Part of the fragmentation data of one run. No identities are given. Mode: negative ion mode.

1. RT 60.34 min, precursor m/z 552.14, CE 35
strong (>30%): 221.89 456.25 516.28 534.70
medium (5-30%): 166.75 201.70 203.68 394.46 466.95 468.88 476.28 514.32 531.09 542.82
weak (<5%): 220.10 221.01 337.18 338.23 457.13 483.63 491.28 492.12 498.25 505.24 506.76 530.09 552.04

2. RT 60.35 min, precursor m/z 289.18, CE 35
strong (>30%): 271.21
weak (<5%): 244.89

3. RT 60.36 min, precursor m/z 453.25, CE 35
strong (>30%): 407.26
medium (5-30%): 200.95 285.96 385.16 389.21 409.31 415.99 425.15 434.92 435.60 436.22
weak (<5%): 230.24 295.11 321.30 364.39 408.22 410.01 414.21 427.19 436.83 439.53

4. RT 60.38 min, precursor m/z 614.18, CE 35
strong (>30%): 527.86 542.89 568.04 605.03
medium (5-30%): 215.65 407.34 467.02 518.33 529.49 550.11 550.73 553.05 587.01 590.95 594.54 595.38 596.41

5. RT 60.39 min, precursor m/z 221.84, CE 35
strong (>30%): 203.88
medium (5-30%): 177.05 178.28 221.77
weak (<5%): 96.70 180.07 205.14 217.13

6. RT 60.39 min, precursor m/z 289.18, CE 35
strong (>30%): 271.17

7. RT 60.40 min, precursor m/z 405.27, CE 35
strong (>30%): 359.24
medium (5-30%): 341.30 387.92
weak (<5%): 287.10 305.24 310.16 317.42 326.57 361.21 368.97 386.93 395.84 397.23

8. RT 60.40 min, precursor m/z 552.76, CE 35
strong (>30%): 222.01 456.32
medium (5-30%): 310.85 438.94 457.35 478.75 506.19 507.35 514.45 516.05 533.21 534.96
weak (<5%): 203.87 219.89 222.93 321.62 341.98 443.29 515.36 517.38

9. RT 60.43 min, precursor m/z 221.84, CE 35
strong (>30%): 203.90
medium (5-30%): 177.27 205.05 206.24
weak (<5%): 158.05 178.09 197.78

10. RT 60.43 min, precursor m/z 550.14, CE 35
strong (>30%): 219.87 454.34 514.31
medium (5-30%): 183.92 201.93 260.24 357.38 477.10 488.14 503.96 512.00 513.71 534.97
weak (<5%): 199.00 262.58 292.26 408.24 490.56 492.12 531.96 533.12

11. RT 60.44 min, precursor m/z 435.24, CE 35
strong (>30%): 167.15 288.94 389.10 389.84 417.52
medium (5-30%): 185.06 195.22 243.17 277.37 305.31 309.28 321.08 335.23 339.32 340.19 345.84 346.81 349.14 350.00 353.20 355.07 361.99 367.07 371.25 373.27 391.34 393.05 394.11 398.35 399.54 416.59 419.07
weak (<5%): 169.29 186.23 345.14

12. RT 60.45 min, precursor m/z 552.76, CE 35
strong (>30%): 221.92 455.46 456.34 506.21 514.35
medium (5-30%): 203.89 205.11 219.96 220.90 438.33 454.17 457.37 490.63 494.98 507.06 507.71 509.21 515.39 516.32 524.48 530.23 531.56 534.02 535.65 545.31
weak (<5%): 423.12 498.86 534.70

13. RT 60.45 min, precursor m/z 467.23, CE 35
strong (>30%): 399.22 420.71 422.93 449.14
medium (5-30%): 331.09 337.15 366.89 371.24 403.32 421.71 423.70 430.67 440.07 450.12 458.69
weak (<5%): 378.90 407.07 424.36 429.87 441.00

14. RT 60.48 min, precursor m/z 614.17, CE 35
strong (>30%): 281.19 361.41 529.51 567.70 570.74 578.87 595.91 613.91
medium (5-30%): 198.73 260.31 281.93 387.96 478.39 542.50 546.98 549.70 550.97 555.74 565.20 569.55 598.87 605.29

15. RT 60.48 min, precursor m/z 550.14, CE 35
strong (>30%): 219.94 454.22 514.36
medium (5-30%): 201.64 391.16 503.88 505.64 506.63 512.29 513.74 517.93 527.38 532.06 532.81
weak (<5%): 378.39 385.37 403.10 413.73 423.22 434.17 466.50 488.41 504.53 521.62

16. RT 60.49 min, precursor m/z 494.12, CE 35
strong (>30%): 456.33 457.28 458.28
medium (5-30%): 447.98 455.27 475.91
weak (<5%): 202.72 326.06 408.90 431.30 459.29 476.83 479.37

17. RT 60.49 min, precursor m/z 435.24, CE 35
strong (>30%): 289.06 321.10 353.21 371.29 389.28 391.24 399.16 400.28 416.62 417.32
medium (5-30%): 188.94 194.19 207.29 225.13 315.56 329.44 339.01 350.70 360.93 366.90 381.55 386.84 395.60 403.23 407.04 408.88 415.06
weak (<5%): 267.53 305.35

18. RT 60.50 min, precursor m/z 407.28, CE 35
strong (>30%): 310.94 361.19 389.14
medium (5-30%): 292.94 311.97 343.23 371.15
weak (<5%): 359.04 363.39 370.02 372.12 378.58 389.95 391.64

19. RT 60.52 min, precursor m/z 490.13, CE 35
strong (>30%): 454.28
weak (<5%): 443.50 452.31 453.56

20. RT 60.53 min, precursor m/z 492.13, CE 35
strong (>30%): 454.26 456.24
medium (5-30%): 445.44 455.23
weak (<5%): 406.85 446.35 474.16

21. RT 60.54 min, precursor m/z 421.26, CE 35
strong (>30%): 357.33 375.26 402.11
medium (5-30%): 145.32 283.48 317.28 325.36 339.51 349.31 358.52 359.95 368.08 384.16 385.11 386.21 391.08 398.38 403.41
weak (<5%): 159.11 205.01 321.23 331.34 334.10 337.37 353.05 377.48 387.22 393.87 407.04

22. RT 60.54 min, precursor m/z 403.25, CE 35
strong (>30%): 339.32 357.28 385.25
medium (5-30%): 233.03 297.31 303.29 306.76 310.05 311.03 317.34 323.22 345.42 359.26 360.00 367.26 375.29 385.86
weak (<5%): 201.11 203.16 255.17 273.01 274.96 305.53 329.00 368.27 378.03

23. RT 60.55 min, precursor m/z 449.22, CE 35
strong (>30%): 402.95 413.21 414.39 430.95 431.60
medium (5-30%): 176.85 187.14 199.20 233.07 349.01 362.31 369.02 376.97 380.31 381.16 403.64 405.35 411.11 412.13 432.32
weak (<5%): 205.03 213.23 238.96 247.06 356.91 375.20 385.22 404.28 408.90

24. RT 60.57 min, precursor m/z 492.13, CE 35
strong (>30%): 445.43 454.27 455.36 456.34
medium (5-30%): 446.36
weak (<5%): 424.21 473.16 474.07

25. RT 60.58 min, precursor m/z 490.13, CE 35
strong (>30%): 454.23
weak (<5%): 443.47 444.17

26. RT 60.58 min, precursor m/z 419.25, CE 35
strong (>30%): 355.36 373.13
medium (5-30%): 351.06 374.24 375.33 376.31 383.41 384.18 401.04
weak (<5%): 233.22 241.18 245.56 304.97 327.00 329.20 337.28 339.16 353.24 388.86 399.29 403.29

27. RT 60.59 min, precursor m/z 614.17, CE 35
strong (>30%): 394.37 495.57 500.01 513.09 560.20 568.06 578.17 585.26
medium (5-30%): 256.86 284.84 389.39 455.48 457.33 517.83 518.50 527.79 541.19 559.03 565.01 585.87 586.80 595.20 597.11

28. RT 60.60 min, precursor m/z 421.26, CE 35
strong (>30%): 357.17 374.98
medium (5-30%): 275.01 277.23 282.41 325.33 339.15 341.19 343.40 352.82 377.14 378.09 385.75 386.40 399.06 403.11 404.31 413.08
weak (<5%): 183.08 201.23 204.90 256.91 280.26 321.31 327.25 330.34 354.16 364.06 373.29 375.83 384.22 394.00

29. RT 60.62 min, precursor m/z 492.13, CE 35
strong (>30%): 454.22 456.27
medium (5-30%): 445.38 446.20 455.23
weak (<5%): 406.99 474.26 475.23

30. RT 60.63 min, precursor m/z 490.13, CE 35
strong (>30%): 454.30
weak (<5%): 443.03 444.00 452.42 472.83

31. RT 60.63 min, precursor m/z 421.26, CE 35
strong (>30%): 357.15 375.38 385.23
medium (5-30%): 191.16 193.27 213.16 219.16 247.38 283.66 305.04 307.13 318.98 325.34 332.40 346.95 348.05 356.11 359.11 365.13 374.77 376.60 377.71 386.04 403.41 405.48
weak (<5%): 200.84 202.94 208.97 273.50 326.23 329.14 336.18 339.12 350.08 353.02 383.89

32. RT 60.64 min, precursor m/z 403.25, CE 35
strong (>30%): 339.38 357.14 385.09
medium (5-30%): 271.27 289.02 293.01 293.75 307.17 359.40 367.16 386.12
weak (<5%): 128.22 166.95 204.99 219.02 247.20 297.24 303.33 316.94 331.28 333.09 387.39

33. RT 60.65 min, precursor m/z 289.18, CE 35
strong (>30%): 271.24

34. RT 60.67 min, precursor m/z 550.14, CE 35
strong (>30%): 219.90 454.37 514.19
medium (5-30%): 201.85 487.22 504.11 505.62 506.55 512.09 517.28 529.87 532.31 541.67
weak (<5%): 322.99 366.09 379.20 407.35 459.88 482.07 482.79 486.23 514.96 518.06 531.43 535.85

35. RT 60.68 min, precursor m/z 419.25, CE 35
strong (>30%): 355.14 373.22
medium (5-30%): 164.90 315.18 337.46 345.07 382.40 384.01 401.03 403.39
weak (<5%): 279.13 319.22 323.40 340.97 385.03 402.11

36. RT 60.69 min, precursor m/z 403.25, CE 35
strong (>30%): 357.30 385.12
medium (5-30%): 289.26 307.00 339.45 358.89 359.72 367.32
weak (<5%): 153.55 219.07 241.43 273.22 281.09 286.31 314.99 325.53 365.04 383.81 386.05 387.79

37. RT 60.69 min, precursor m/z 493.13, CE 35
strong (>30%): 454.30 456.23 457.24
medium (5-30%): 446.39 447.24 455.24 475.07
weak (<5%): 301.23 448.93

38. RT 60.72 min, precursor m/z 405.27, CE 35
strong (>30%): 359.24
medium (5-30%): 308.80 341.41 370.07 387.59
weak (<5%): 343.46 359.86 361.22 386.79

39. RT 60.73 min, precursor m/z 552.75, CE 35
strong (>30%): 221.86 456.22
medium (5-30%): 203.94 219.79 506.20 514.08 515.56 516.32 552.80
weak (<5%): 223.14 338.40 457.57 465.38 478.51 480.77 508.89 534.72 535.35 550.81

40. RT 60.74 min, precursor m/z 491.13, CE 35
strong (>30%): 445.29 454.22 455.31
weak (<5%): 381.23 447.34 452.31 456.36 473.35

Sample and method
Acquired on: LTQ-FT (Thermo Fisher Scientific)
Run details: blank or medium control
Study: LC-MS analysis of parsley
Accession: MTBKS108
